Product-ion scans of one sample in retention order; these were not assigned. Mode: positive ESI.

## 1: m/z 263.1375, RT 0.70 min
86.098	5;
102.054	5;
109.054	7;
111.047	5;
122.074	5;
134.048	47;
135.026	5;
151.073	100;
152.059	23;
153.042	7;
167.078	4;
263.140	11

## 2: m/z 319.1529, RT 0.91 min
84.082	6;
124.007	3;
134.049	4;
141.066	3;
147.108	3;
151.074	100;
152.076	8;
156.083	3;
162.081	4;
175.072	3;
190.074	15;
191.106	9;
205.083	10;
223.096	55;
224.096	10;
249.066	6;
255.134	6;
265.193	4;
317.136	12

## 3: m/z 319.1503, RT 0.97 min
110.024	5;
134.047	8;
146.062	9;
151.074	100;
186.027	9;
191.103	12;
192.109	5;
193.084	5;
223.095	60;
224.096	9;
244.165	6;
255.140	6

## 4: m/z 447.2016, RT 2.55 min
86.101	5;
110.072	7;
116.072	4;
129.066	4;
129.102	4;
136.078	8;
151.074	7;
187.145	6;
189.090	100;
190.092	15;
191.107	16;
201.121	4;
233.114	6;
235.143	4;
279.053	4;
301.144	11;
338.102	4;
352.129	5;
429.189	5

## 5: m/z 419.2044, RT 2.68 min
86.098	3;
120.082	3;
129.103	2;
136.078	3;
151.074	30;
152.078	3;
173.130	3;
177.091	5;
189.090	100;
190.091	11;
191.105	6;
207.099	9;
215.106	12;
217.123	5;
244.163	3;
247.132	12;
249.110	6;
267.121	3;
273.146	3;
285.147	9;
287.130	3;
289.145	3;
301.142	8;
303.157	4;
305.135	13;
327.161	3;
345.165	4;
401.199	3

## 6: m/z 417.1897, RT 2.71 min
99.045	2;
117.056	3;
150.064	1;
174.079	2;
175.074	1;
189.090	2;
191.105	100;
192.108	11;
207.097	1;
217.121	36;
218.123	5;
241.121	4;
253.120	3;
255.136	2;
271.133	3;
281.153	1;
283.132	2;
289.143	5;
301.142	76;
302.145	13;
303.152	1;
309.145	1;
327.156	14;
328.162	2;
351.159	1;
399.179	6;
400.180	1;
417.187	5

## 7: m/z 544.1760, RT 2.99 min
110.074	2;
124.077	6;
136.078	2;
138.092	24;
139.096	4;
157.135	2;
168.067	2;
215.141	2;
243.141	2;
301.141	2;
308.094	3;
330.046	2;
340.082	4;
344.064	5;
372.054	5;
385.089	12;
386.088	5;
390.063	10;
391.069	2;
398.152	2;
403.097	100;
404.097	17;
405.092	5;
406.097	1;
407.091	12;
408.091	3;
409.090	2;
544.176	2

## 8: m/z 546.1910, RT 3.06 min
83.087	3;
126.093	6;
385.087	13;
386.089	3;
387.079	1;
403.097	100;
404.100	27;
405.093	8;
406.099	1;
546.192	4

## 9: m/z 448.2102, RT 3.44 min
93.035	1;
120.082	7;
126.092	2;
146.061	10;
147.065	1;
150.067	4;
159.093	4;
164.072	1;
166.090	3;
174.078	4;
180.104	5;
191.069	2;
191.105	100;
192.071	2;
192.107	11;
221.129	4;
255.136	2;
261.092	1;
276.209	2;
281.118	1;
283.133	6;
284.136	1;
301.141	9;
321.208	5;
322.212	2;
445.285	2;
446.282	2;
448.209	17

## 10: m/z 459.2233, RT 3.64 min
120.081	2;
124.076	11;
125.083	2;
138.094	5;
156.079	3;
157.062	8;
166.090	2;
168.105	4;
180.103	100;
181.106	13;
187.145	3;
213.086	2;
221.108	3;
229.152	2;
244.101	3;
245.108	2;
246.109	3;
248.146	2;
272.095	4;
272.141	3;
273.134	2;
290.104	13;
294.136	2;
303.173	20;
304.173	6;
335.221	5;
367.171	2;
437.234	2

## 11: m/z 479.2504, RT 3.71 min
83.086	3;
110.071	4;
120.083	13;
126.092	8;
138.090	3;
139.053	3;
146.059	3;
148.076	4;
180.103	100;
181.106	17;
182.120	6;
185.164	3;
187.147	3;
202.084	5;
207.113	5;
232.100	7;
248.139	3;
274.109	7;
275.106	3;
292.118	6;
303.171	4;
305.191	4;
318.143	3;
337.140	3;
438.298	5;
440.306	3;
477.212	4;
477.260	3

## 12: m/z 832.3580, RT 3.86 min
124.077	3;
180.103	88;
181.107	10;
303.171	100;
304.175	22;
305.176	2;
403.101	3;
404.097	1;
405.112	1;
447.176	2;
470.261	2;
528.180	3;
530.195	10;
531.197	4;
832.361	2

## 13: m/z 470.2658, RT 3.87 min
83.087	2;
108.082	1;
110.073	2;
124.076	1;
126.092	5;
152.071	2;
156.077	4;
166.088	16;
167.091	2;
178.088	4;
180.103	8;
181.108	1;
213.140	1;
271.147	2;
272.154	3;
285.161	8;
286.166	2;
303.170	3;
327.169	2;
343.166	4;
344.174	19;
345.182	100;
346.185	20;
347.190	3;
468.248	1;
468.309	2;
470.265	35

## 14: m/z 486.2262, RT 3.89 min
110.073	31;
111.078	6;
120.083	10;
124.076	9;
126.093	5;
136.079	11;
138.093	13;
150.096	5;
156.078	38;
168.067	20;
168.105	11;
180.103	24;
182.082	11;
185.167	6;
189.093	7;
211.136	7;
220.090	5;
272.172	6;
274.117	5;
289.116	5;
303.166	6;
343.166	7;
345.147	35;
346.148	7;
349.140	13;
438.298	11;
440.312	7;
484.302	100

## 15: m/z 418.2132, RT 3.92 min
120.085	8;
125.042	4;
126.092	7;
130.068	3;
138.091	7;
150.091	4;
168.104	10;
180.103	37;
181.106	6;
207.091	5;
234.116	3;
235.125	9;
238.012	3;
249.142	6;
273.127	7;
277.084	6;
278.088	3;
294.137	100;
295.088	5;
295.142	28;
296.141	6;
315.082	4;
333.091	3;
385.089	4;
393.114	3;
403.097	8;
416.307	3;
418.207	3

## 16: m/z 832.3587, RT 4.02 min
124.076	3;
180.103	100;
181.106	10;
301.153	1;
303.172	84;
304.174	17;
305.183	7;
347.160	2;
391.097	2;
403.097	7;
404.101	2;
405.108	1;
528.180	7;
529.182	3;
530.195	9;
531.199	3;
832.364	2

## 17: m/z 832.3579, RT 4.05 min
124.076	2;
180.103	100;
181.106	11;
303.172	40;
304.175	9;
305.186	9;
306.188	1;
391.099	2;
403.097	8;
404.098	2;
528.180	8;
529.184	3;
530.195	13;
531.200	4;
532.199	1

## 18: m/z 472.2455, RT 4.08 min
110.072	2;
124.077	3;
130.088	2;
134.099	1;
150.055	1;
156.080	2;
162.091	2;
164.071	6;
165.076	2;
166.088	3;
168.067	4;
169.071	1;
180.103	100;
181.106	11;
182.081	2;
191.106	1;
303.171	6;
327.157	1;
343.153	1;
344.178	3;
345.143	2;
345.188	1;
347.162	11;
348.166	3;
423.310	2;
469.256	1;
469.310	2;
470.309	2

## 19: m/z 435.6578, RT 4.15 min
84.082	5;
124.077	17;
126.093	8;
138.091	10;
145.105	8;
148.076	7;
150.094	6;
157.099	6;
159.111	7;
166.089	12;
168.103	12;
180.103	100;
181.108	10;
207.094	14;
207.117	8;
212.136	7;
237.055	7;
253.199	6;
267.117	5;
277.085	6;
290.100	7;
301.162	5;
303.168	13;
343.173	9;
344.171	10;
417.223	10;
423.037	5;
433.260	8

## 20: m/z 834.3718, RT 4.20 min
124.077	1;
126.092	1;
180.103	100;
181.107	11;
303.171	19;
304.174	4;
305.187	8;
306.190	2;
403.098	3;
405.112	1;
528.180	3;
530.196	17;
531.199	6;
532.198	2

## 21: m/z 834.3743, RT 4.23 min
126.093	1;
180.103	100;
181.107	11;
303.172	2;
305.187	11;
306.190	2;
530.196	20;
531.199	6;
532.198	2

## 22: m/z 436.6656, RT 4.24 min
126.093	2;
138.091	3;
167.073	2;
168.101	2;
171.070	11;
178.064	2;
180.103	36;
181.106	5;
189.083	1;
196.077	11;
197.081	1;
205.081	2;
206.059	4;
207.067	1;
207.091	2;
208.074	8;
221.072	2;
222.079	4;
223.088	100;
224.092	8;
251.094	6;
274.095	2;
344.172	1;
345.184	2;
357.171	2;
378.134	2;
393.148	2;
425.047	2

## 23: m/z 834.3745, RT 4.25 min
126.093	1;
180.103	100;
181.106	12;
305.187	10;
306.191	2;
403.097	2;
528.181	2;
530.196	16;
531.200	5;
532.198	1

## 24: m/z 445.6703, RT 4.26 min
81.072	6;
83.087	5;
110.074	6;
125.086	5;
126.093	10;
128.071	6;
138.096	5;
150.092	4;
166.087	13;
168.101	7;
180.102	31;
189.089	12;
191.104	7;
225.093	5;
236.058	5;
255.213	9;
273.222	16;
274.229	5;
287.174	5;
303.176	6;
343.166	17;
344.175	19;
345.173	5;
383.304	6;
417.201	4;
430.332	100;
431.338	26;
443.198	5

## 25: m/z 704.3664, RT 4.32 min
110.078	3;
120.081	5;
166.087	5;
168.102	3;
180.104	21;
215.139	4;
277.121	3;
303.167	5;
343.165	7;
400.215	4;
437.171	8;
438.179	5;
454.197	17;
455.200	10;
456.214	8;
468.257	5;
506.290	3;
507.261	29;
508.267	8;
509.277	4;
536.292	4;
537.277	3;
564.283	4;
579.286	9;
580.290	24;
581.297	16;
702.346	10;
704.364	100

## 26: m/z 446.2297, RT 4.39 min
83.087	6;
110.062	8;
121.101	6;
124.077	10;
126.092	20;
127.095	6;
164.073	6;
166.087	13;
180.104	23;
191.106	37;
259.184	5;
265.147	6;
266.128	14;
267.135	7;
271.146	8;
273.222	7;
274.138	6;
283.143	7;
297.161	22;
301.158	6;
303.175	17;
304.170	7;
341.145	5;
343.167	100;
344.171	33;
345.170	7;
404.299	8;
428.316	7

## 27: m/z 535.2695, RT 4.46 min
84.083	2;
120.082	3;
133.100	2;
168.104	2;
171.118	2;
180.103	2;
191.103	3;
245.107	3;
247.124	4;
253.194	3;
287.153	2;
293.130	25;
294.136	2;
334.128	2;
409.182	27;
410.136	5;
410.188	100;
411.193	33;
412.200	6;
425.145	2;
479.181	2;
515.303	2;
517.315	3;
532.369	3;
533.255	7;
533.314	6;
533.383	2;
535.271	49

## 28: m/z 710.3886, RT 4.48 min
180.102	5;
293.130	7;
294.131	4;
303.174	3;
343.169	4;
386.188	4;
398.191	6;
399.193	4;
400.200	4;
458.206	13;
459.215	21;
460.223	12;
465.266	3;
467.272	3;
511.270	11;
512.276	3;
524.282	8;
525.285	5;
526.289	3;
540.307	3;
583.291	10;
583.343	3;
584.303	15;
585.308	35;
586.309	17;
707.368	10;
708.375	65;
710.390	100

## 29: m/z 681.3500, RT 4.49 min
166.089	22;
192.103	100;
193.106	18;
194.117	21;
204.103	26;
208.099	12;
220.097	19;
248.093	11;
264.088	31;
266.104	84;
267.109	14;
268.119	32;
291.171	9;
301.157	49;
303.170	33;
317.185	26;
319.204	11;
327.173	10;
343.167	35;
344.173	18;
355.261	16;
389.171	28;
391.188	19;
393.204	10;
469.253	11;
494.265	17;
556.262	13;
593.333	13

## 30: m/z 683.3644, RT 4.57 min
126.090	5;
166.087	6;
180.105	6;
192.103	44;
193.108	14;
194.119	34;
195.123	5;
204.103	22;
220.099	17;
248.093	5;
250.108	5;
264.088	7;
266.103	100;
267.105	19;
268.118	10;
293.189	7;
301.157	9;
303.171	27;
304.176	8;
317.187	11;
319.202	19;
343.164	9;
344.171	7;
389.172	13;
391.188	15;
442.122	5;
494.269	7;
556.265	7

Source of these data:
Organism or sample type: Homo sapiens
Mass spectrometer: maXis
Preparation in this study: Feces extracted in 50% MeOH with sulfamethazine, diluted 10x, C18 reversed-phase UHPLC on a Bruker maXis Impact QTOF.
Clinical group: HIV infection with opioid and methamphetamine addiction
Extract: 50% methanol
Method: C18 RP-UHPLC, Bruker maXis Impact
Treatment: no buffer
Material: feces
Project: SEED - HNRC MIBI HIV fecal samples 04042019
